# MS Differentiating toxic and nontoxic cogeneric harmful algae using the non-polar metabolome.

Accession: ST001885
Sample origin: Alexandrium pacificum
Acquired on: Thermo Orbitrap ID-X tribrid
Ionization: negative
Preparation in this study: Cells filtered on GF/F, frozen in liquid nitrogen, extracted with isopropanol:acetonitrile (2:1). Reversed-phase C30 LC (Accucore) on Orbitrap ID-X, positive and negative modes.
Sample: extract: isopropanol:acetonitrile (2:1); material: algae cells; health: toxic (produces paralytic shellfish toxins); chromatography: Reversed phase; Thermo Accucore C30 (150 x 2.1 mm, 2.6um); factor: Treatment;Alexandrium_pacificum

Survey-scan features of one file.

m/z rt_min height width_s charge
749.557 2.65 2.1e5 4 -
966.918 2.65 1.5e5 2 -
929.528 2.66 7.5e5 4 1
913.601 2.66 7.5e5 8 1
1689.972 2.66 5.3e5 3 1
927.634 2.66 5.0e5 3 1
697.385 2.66 2.0e5 3 -
753.412 2.66 2.0e5 8 -
677.536 2.66 1.8e5 19 -
635.453 2.66 1.8e5 6 -
869.452 2.66 1.4e5 3 -
255.233 2.67 6.5e5 5 -
902.549 2.67 3.4e5 4 1
1185.769 2.67 3.3e5 3 -
883.468 2.67 3.0e5 4 1
849.425 2.67 2.2e5 3 -
788.485 2.67 1.7e5 2 -
993.526 2.67 1.3e5 2 -
891.657 2.68 4.9e5 4 1
696.505 2.68 3.7e5 4 1
597.391 2.68 3.6e5 4 1
672.488 2.68 2.5e5 6 -
936.606 2.68 2.2e5 6 -
605.453 2.68 1.6e5 5 -
687.463 2.68 1.5e5 3 -
1665.957 2.68 1.5e5 3 -
479.339 2.69 6.7e5 4 1
173.436 2.69 3.6e5 7 -
783.436 2.69 3.1e5 4 -
695.453 2.69 3.1e5 6 -
681.478 2.69 2.0e5 6 -
700.501 2.69 1.5e5 4 -
810.574 2.69 1.2e5 3 -
838.605 2.70 2.7e5 3 -
1017.471 2.70 2.1e5 4 -
801.516 2.70 1.4e5 2 -
653.483 2.70 1.2e5 2 -
688.451 2.71 6.0e5 9 1
1022.658 2.71 4.7e5 3 1
281.249 2.71 4.1e5 5 -
405.299 2.71 3.5e5 3 -
382.174 2.71 2.0e5 4 -
669.458 2.71 1.7e5 4 -
782.488 2.71 1.7e5 5 -
774.574 2.71 1.4e5 2 -
719.453 2.72 6.9e5 9 1
437.400 2.72 6.2e5 7 1
853.478 2.72 4.0e5 3 1
577.483 2.72 3.7e5 10 1
156.981 2.72 2.7e5 5 -
687.505 2.72 2.4e5 3 -
675.424 2.72 2.4e5 7 -
431.299 2.72 2.4e5 5 -
775.456 2.72 2.3e5 9 1
576.430 2.72 2.2e5 4 -
160.974 2.72 2.0e5 4 -
652.479 2.72 1.7e5 6 -
662.464 2.72 1.7e5 6 -
898.554 2.72 1.6e5 3 -
839.520 2.72 1.6e5 2 -
615.405 2.72 1.3e5 3 -
637.468 2.73 6.5e5 3 -
670.472 2.73 6.3e5 3 1
635.416 2.73 4.7e5 7 1
729.433 2.73 4.7e5 4 1
623.393 2.73 4.4e5 3 -
635.525 2.73 3.7e5 7 -
867.559 2.73 3.6e5 4 1
742.466 2.73 3.4e5 4 1
727.435 2.73 3.3e5 4 1
439.416 2.73 3.3e5 5 1
527.396 2.73 3.2e5 6 -
809.449 2.73 2.5e5 3 1
775.477 2.73 2.2e5 3 -
631.458 2.73 1.9e5 5 -
887.541 2.73 1.7e5 6 -
1303.671 2.73 1.5e5 2 -
701.486 2.73 1.5e5 5 -
702.498 2.73 1.3e5 4 -
419.280 2.73 1.2e5 2 -
325.184 2.73 1.1e5 2 -
865.543 2.74 5.4e5 3 1
507.443 2.74 5.0e5 4 -
341.269 2.74 4.3e5 3 -
780.521 2.74 4.3e5 3 -
369.337 2.74 3.2e5 4 -
731.474 2.74 2.6e5 5 -
452.383 2.74 2.6e5 4 -
685.490 2.74 2.3e5 8 -
757.466 2.74 2.3e5 3 -
622.505 2.74 2.2e5 3 -
905.531 2.74 2.1e5 5 -
653.398 2.74 2.1e5 2 -
879.559 2.74 2.1e5 12 -
591.499 2.74 2.0e5 5 -
836.508 2.74 1.9e5 4 -
927.617 2.74 1.8e5 3 -
665.462 2.74 1.6e5 25 -
821.553 2.74 1.5e5 6 -
455.232 2.74 1.2e5 2 -
713.464 2.75 5.9e5 9 1
1131.754 2.75 4.5e5 2 1
870.454 2.75 4.1e5 3 1
917.552 2.75 4.1e5 4 1
587.431 2.75 3.5e5 4 -
508.446 2.75 3.1e5 4 -
637.386 2.75 3.0e5 4 1
684.488 2.75 2.9e5 3 -
673.480 2.75 2.7e5 4 -
159.979 2.75 2.5e5 6 -
649.541 2.75 2.5e5 9 -
909.570 2.75 2.4e5 4 -
785.452 2.75 2.3e5 3 -
663.484 2.75 2.3e5 3 -
395.353 2.75 2.2e5 7 -
851.564 2.75 2.2e5 11 -
671.453 2.75 2.0e5 12 -
547.377 2.75 1.8e5 2 -
681.495 2.75 1.7e5 9 -
549.490 2.75 1.6e5 3 -
498.462 2.75 1.1e5 6 -
787.464 2.76 7.6e5 3 1
738.457 2.76 4.8e5 4 -
873.504 2.76 4.2e5 4 1
858.574 2.76 3.4e5 7 1
701.440 2.76 3.2e5 2 -
784.509 2.76 2.6e5 6 -
759.482 2.76 2.6e5 3 -
1744.015 2.76 2.6e5 3 1
1644.056 2.76 2.2e5 4 1
761.488 2.76 2.0e5 3 -
765.604 2.76 2.0e5 2 -
749.485 2.76 1.9e5 13 1
740.453 2.76 1.7e5 3 -
712.501 2.76 1.6e5 7 -
383.317 2.76 1.4e5 6 -
700.457 2.76 1.4e5 10 -
661.432 2.76 1.4e5 21 -
765.458 2.76 3.9e5 4 1
697.407 2.76 3.0e5 6 -
815.598 2.76 2.5e5 2 -
835.467 2.76 1.6e5 4 -
749.464 2.76 1.3e5 6 -
686.503 2.76 1.3e5 5 -
757.490 2.76 1.2e5 12 -
698.527 2.76 1.1e5 3 -
1768.015 2.77 4.6e5 3 1
723.475 2.77 1.4e5 8 -
852.567 2.77 1.2e5 10 -
682.526 2.78 5.5e5 7 -
783.506 2.78 4.7e5 6 -
710.485 2.78 2.9e5 4 1
1069.536 2.78 2.2e5 4 1
1643.051 2.78 1.8e5 3 -
765.448 2.78 1.4e5 3 -
457.402 2.79 2.2e5 3 -
849.549 2.79 2.1e5 3 -
857.506 2.79 1.7e5 6 -
694.490 2.79 1.6e5 18 -
783.436 2.79 1.5e5 3 -
671.428 2.79 1.4e5 3 -
923.447 2.79 1.2e5 3 -
192.989 2.79 1.1e5 3 -
780.473 2.80 5.8e5 3 1
480.370 2.80 4.9e5 4 1
656.466 2.80 3.0e5 3 -
735.436 2.80 1.7e5 4 -
717.435 2.80 1.3e5 9 -
308.998 2.80 1.2e5 4 -
487.020 2.80 1.2e5 6 -
451.380 2.81 6.8e5 4 -
299.099 2.81 3.0e5 3 -
509.459 2.81 2.6e5 15 -
847.522 2.81 2.5e5 4 -
851.441 2.81 1.6e5 8 1
667.421 2.81 1.5e5 3 -
581.515 2.81 1.2e5 9 -
1013.549 2.81 1.2e5 3 -
833.509 2.82 6.2e5 4 1
541.412 2.82 4.5e5 4 -
683.474 2.82 4.1e5 7 -
649.468 2.82 2.8e5 4 1
805.525 2.82 2.6e5 4 1
561.416 2.82 2.2e5 8 -
854.528 2.82 2.0e5 3 1
853.543 2.82 1.5e5 3 -
510.462 2.82 1.5e5 7 -
702.481 2.82 1.3e5 4 -
967.666 2.83 3.3e5 5 1
734.483 2.83 2.4e5 4 -
1771.031 2.83 2.0e5 7 -
764.443 2.83 1.7e5 6 -
744.454 2.83 1.6e5 6 -
621.437 2.83 1.3e5 12 -
767.450 2.83 1.3e5 3 -
732.478 2.83 1.1e5 4 -
711.505 2.83 1.1e5 3 -
881.575 2.84 4.6e5 5 1
862.548 2.84 3.8e5 3 1
825.471 2.84 3.6e5 7 1
715.418 2.84 3.5e5 4 1
565.520 2.84 1.8e5 9 1
869.468 2.84 1.5e5 3 -
727.500 2.84 1.4e5 12 -
451.416 2.84 1.3e5 9 -
634.469 2.85 5.6e5 4 1
877.457 2.85 2.5e5 8 -
683.530 2.85 2.4e5 7 -
650.463 2.85 2.4e5 2 -
756.527 2.85 1.9e5 4 -
788.486 2.86 5.9e5 4 1
931.689 2.86 5.1e5 4 1
727.454 2.86 4.9e5 4 1
861.483 2.86 3.9e5 4 -
733.490 2.86 2.6e5 15 -
817.467 2.86 2.0e5 5 1
868.486 2.86 1.9e5 4 -
655.396 2.86 1.7e5 2 -
829.532 2.86 1.7e5 4 -
1269.768 2.86 1.7e5 3 -
958.547 2.86 1.7e5 4 -
911.585 2.87 5.3e5 4 1
957.559 2.87 4.9e5 4 1
459.327 2.87 4.4e5 3 -
862.486 2.87 3.7e5 3 -
767.474 2.87 3.7e5 4 1
1117.542 2.87 2.9e5 5 1
1726.041 2.87 2.6e5 3 1
727.479 2.87 2.5e5 3 -
533.459 2.87 2.4e5 10 1
590.446 2.87 2.2e5 5 -
726.444 2.87 1.7e5 6 -
806.917 2.87 1.4e5 3 -
563.431 2.88 6.0e5 4 1
1916.125 2.88 3.9e5 4 1
505.333 2.88 2.7e5 4 -
703.456 2.88 2.6e5 8 -
724.500 2.88 2.2e5 4 -
677.440 2.88 1.7e5 7 -
695.583 2.88 1.3e5 10 -
761.488 2.88 4.7e5 4 -
173.435 2.88 4.1e5 4 -
762.491 2.88 4.0e5 3 -
680.511 2.88 3.1e5 4 1
563.504 2.88 2.0e5 14 1
766.489 2.88 1.8e5 7 -
767.464 2.88 1.8e5 3 -
735.505 2.88 1.6e5 8 -
1765.950 2.88 1.4e5 4 -
820.475 2.88 1.3e5 4 -
425.364 2.89 6.3e5 13 1
796.468 2.89 4.7e5 3 1
580.339 2.89 4.1e5 3 -
750.477 2.89 4.0e5 3 1
637.541 2.89 3.4e5 11 1
466.399 2.89 2.5e5 6 -
693.494 2.89 2.2e5 11 -
853.457 2.89 2.2e5 7 1
672.461 2.89 1.7e5 5 -
680.474 2.89 1.7e5 7 -
705.567 2.89 1.5e5 5 -
734.494 2.89 1.3e5 5 -
565.483 2.90 6.3e5 12 1
589.447 2.90 4.2e5 3 1
669.458 2.90 2.3e5 4 -
597.510 2.90 2.2e5 9 -
691.552 2.90 1.7e5 15 -
883.554 2.90 1.6e5 4 -
527.397 2.90 1.2e5 3 -
763.609 2.90 1.2e5 13 -
521.459 2.91 3.3e5 13 1
803.197 2.91 3.0e5 4 1
637.386 2.91 2.9e5 4 1
871.508 2.91 2.4e5 3 2
950.601 2.91 2.4e5 3 -
611.525 2.91 1.7e5 9 1
824.516 2.91 1.4e5 8 -
662.464 2.91 1.4e5 5 -
688.451 2.91 1.2e5 3 -
625.385 2.92 4.5e5 4 1
1027.564 2.92 4.5e5 4 1
664.451 2.92 3.4e5 6 -
669.437 2.92 2.2e5 3 -
373.010 2.92 2.0e5 18 -
927.533 2.92 1.7e5 3 -
1939.133 2.92 1.7e5 2 -
807.466 2.92 1.4e5 6 -
649.505 2.92 1.2e5 9 -
883.589 2.92 1.2e5 3 -
525.417 2.92 1.1e5 4 -
787.467 2.93 2.9e5 3 1
789.537 2.93 2.5e5 4 -
712.501 2.93 2.2e5 5 -
969.535 2.93 1.5e5 3 -
683.293 2.93 1.4e5 3 -
729.451 2.93 1.3e5 7 -
721.599 2.93 1.2e5 9 -
898.626 2.94 5.1e5 4 1
1047.552 2.94 4.4e5 3 1
655.413 2.94 3.6e5 4 1
732.467 2.94 3.2e5 4 1
1002.689 2.94 2.7e5 4 1
453.359 2.94 1.4e5 7 -
823.569 2.95 6.5e5 4 1
654.450 2.95 2.9e5 3 1
560.398 2.95 2.5e5 3 -
527.353 2.95 2.3e5 3 -
391.001 2.95 1.4e5 27 -
681.470 2.95 1.4e5 3 -
895.590 2.95 1.3e5 6 -
716.451 2.95 1.2e5 4 -
830.429 2.95 1.1e5 4 -
462.359 2.96 6.0e5 6 1
903.472 2.96 4.8e5 4 1
689.500 2.96 2.9e5 4 1
806.564 2.96 2.9e5 3 1
580.502 2.96 2.1e5 9 -
805.466 2.96 2.0e5 2 -
819.540 2.96 1.7e5 7 -
159.975 2.96 1.7e5 8 -
403.346 2.96 1.4e5 3 -
794.489 2.96 1.3e5 8 -
463.416 2.96 1.2e5 3 -
565.447 2.97 6.4e5 4 1
883.483 2.97 4.4e5 3 1
913.601 2.97 3.0e5 6 1
623.453 2.97 2.4e5 4 1
857.482 2.97 2.2e5 4 1
765.496 2.97 1.9e5 4 1
547.475 2.97 1.5e5 7 -
787.519 2.97 1.3e5 7 -
736.498 2.97 1.3e5 3 -
578.487 2.97 1.3e5 9 -
853.579 2.98 4.2e5 5 1
769.465 2.98 3.8e5 4 1
686.477 2.98 3.6e5 4 1
827.496 2.98 3.1e5 4 1
467.448 2.98 2.6e5 7 1
643.437 2.98 2.4e5 3 -
409.369 2.98 1.9e5 8 -
865.543 2.98 1.8e5 6 -
764.493 2.98 1.6e5 3 -
658.482 2.98 1.6e5 4 -
667.396 2.98 1.5e5 3 -
1255.671 2.98 1.3e5 3 -
792.473 2.98 1.2e5 4 -
691.479 2.99 3.7e5 6 1
810.483 2.99 3.4e5 3 1
782.488 2.99 2.3e5 3 -
814.548 2.99 2.3e5 4 1
497.422 2.99 2.0e5 9 -
591.463 2.99 1.8e5 4 -
665.417 2.99 1.7e5 3 -
465.396 2.99 5.9e5 4 -
618.458 2.99 5.8e5 4 1
705.471 2.99 2.1e5 9 1
1609.992 2.99 1.8e5 3 1
795.493 2.99 1.5e5 6 -
793.490 2.99 1.3e5 3 -
740.459 2.99 1.2e5 10 -
1824.076 3.00 1.9e5 3 1
586.414 3.00 1.5e5 3 -
174.827 3.00 1.4e5 2 -
170.833 3.01 7.1e5 3 -
695.510 3.01 6.2e5 6 1
168.836 3.01 4.8e5 3 -
1732.014 3.01 3.5e5 3 1
172.830 3.01 3.4e5 3 -
1631.981 3.01 3.1e5 3 1
197.808 3.01 2.4e5 3 -
651.484 3.01 2.4e5 6 1
828.518 3.01 2.3e5 3 1
589.447 3.01 2.1e5 4 -
174.829 3.01 1.7e5 3 -
825.549 3.01 1.6e5 3 -
1097.567 3.01 1.6e5 6 1
905.473 3.01 1.4e5 7 -
172.832 3.01 1.3e5 3 -
741.495 3.02 5.8e5 6 1
940.513 3.02 3.1e5 4 1
195.811 3.02 2.1e5 2 -
346.177 3.02 1.9e5 4 -
735.448 3.02 1.7e5 3 -
608.534 3.02 1.3e5 7 -
811.537 3.02 1.2e5 3 -
851.495 3.03 5.0e5 3 1
383.353 3.03 4.7e5 6 1
771.484 3.03 2.2e5 3 1
941.516 3.03 1.6e5 3 -
859.546 3.03 1.4e5 7 1
897.570 3.04 5.9e5 7 1
881.509 3.04 1.3e5 4 -
967.665 3.05 2.8e5 7 1
821.493 3.05 2.5e5 4 2
837.585 3.05 2.0e5 4 1
619.530 3.05 1.8e5 12 -
204.989 3.05 1.5e5 12 -
226.995 3.05 1.3e5 13 -
957.637 3.05 1.1e5 3 -
929.549 3.05 1.1e5 3 -
